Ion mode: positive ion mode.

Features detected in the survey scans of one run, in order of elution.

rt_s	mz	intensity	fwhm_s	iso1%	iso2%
209	459.026	4.8e1	3	-	-
209	810.138	6.8e1	4	-	-
209	376.161	6.1e1	2	-	-
210	667.086	1.9e2	3	34	46
210	546.056	1.7e2	3	-	-
210	785.173	1.5e2	3	71	-
210	859.143	1.0e2	3	44	-
210	548.047	1.0e2	4	-	-
210	810.129	9.0e1	4	-	-
210	786.679	7.9e1	2	-	-
210	664.076	7.5e1	4	-	-
210	863.151	6.9e1	2	-	-
210	852.147	5.4e1	3	-	-
210	779.209	5.1e1	2	-	-
210	705.094	4.6e1	3	-	-
210	129.054	4.6e1	3	-	-
210	812.141	4.4e1	3	-	-
210	665.081	8.0e1	4	-	-
211	207.065	9.4e1	6	-	-
211	182.965	5.5e1	4	-	-
212	339.118	1.6e2	3	-	-
212	295.128	9.3e1	3	-	-
212	111.019	7.1e1	10	-	-
212	465.100	1.7e2	4	35	-
212	147.045	1.5e2	4	-	-
212	613.170	1.3e2	4	-	-
212	349.093	7.5e1	3	-	-
212	642.222	5.1e1	3	-	-
212	365.063	4.9e1	4	-	-
213	562.050	8.5e1	3	-	-
213	165.055	6.3e1	3	-	-
213	603.080	6.2e1	3	-	-
213	676.315	1.6e2	3	42	-
213	297.079	4.3e1	3	-	-
214	186.971	1.3e2	3	-	-
214	595.170	4.8e1	3	30	-
214	130.159	1.5e2	4	-	-
215	184.986	1.7e2	19	-	-
215	158.963	1.5e2	19	-	-
215	113.965	1.0e2	19	-	-
215	137.966	6.1e1	17	-	-
215	130.968	5.2e1	17	-	-
215	389.217	4.8e1	4	-	-
215	141.960	1.1e2	17	-	-
215	139.989	6.6e1	13	-	-
216	142.990	5.1e1	16	-	-
216	641.177	2.0e2	3	43	-
216	202.126	7.7e1	28	-	-
216	147.935	6.1e1	14	-	-
217	138.980	1.1e2	19	-	-
217	787.237	5.2e1	3	-	-
217	566.035	1.2e2	4	-	-
217	369.119	8.7e1	3	-	-
217	568.032	7.0e1	2	-	-
218	146.064	1.0e2	25	-	-
218	280.083	9.6e1	3	-	-
218	140.953	7.9e1	19	-	-
218	268.105	6.1e1	3	-	-
218	182.962	5.3e1	8	-	-
218	782.225	5.2e1	6	-	-
218	133.976	5.2e1	13	-	-
218	147.046	1.2e2	3	-	-
218	140.993	8.5e1	5	-	-
219	186.957	6.8e1	6	-	-
219	192.065	5.1e1	5	-	-
219	353.134	1.0e2	3	-	-
219	229.154	9.5e1	4	-	-
219	392.075	6.7e1	5	-	-
219	337.141	4.9e1	3	-	-
220	376.101	1.4e2	3	-	-
220	533.061	5.5e1	6	-	-
220	918.143	1.2e2	3	-	-
220	1530.380	1.1e2	3	-	-
220	849.114	9.2e1	5	-	-
220	835.153	6.7e1	5	-	-
220	1510.413	5.1e1	3	-	-
221	741.876	2.0e2	3	-	-
221	747.237	1.8e2	3	52	-
221	745.044	1.5e2	4	-	-
221	768.182	1.5e2	4	91	-
221	440.153	1.3e2	2	-	-
221	1232.247	1.2e2	4	72	-
221	1880.525	1.1e2	2	-	-
221	1881.025	9.2e1	2	-	-
221	847.135	9.1e1	4	-	-
221	422.140	8.1e1	3	-	-
221	1536.874	7.7e1	2	116	98
221	599.187	6.8e1	3	-	-
221	1908.986	6.7e1	3	-	-
221	1533.386	6.7e1	2	-	-
221	1509.922	5.7e1	3	-	-
221	1484.479	5.6e1	2	-	-
221	1909.496	5.0e1	2	-	-
221	1165.756	4.9e1	4	114	-
221	1105.253	4.8e1	2	-	-
221	836.159	1.9e2	4	52	-
221	1232.258	1.2e2	4	71	-
221	1226.256	1.1e2	4	114	70
221	877.180	7.0e1	4	-	-
221	838.172	6.6e1	3	-	-
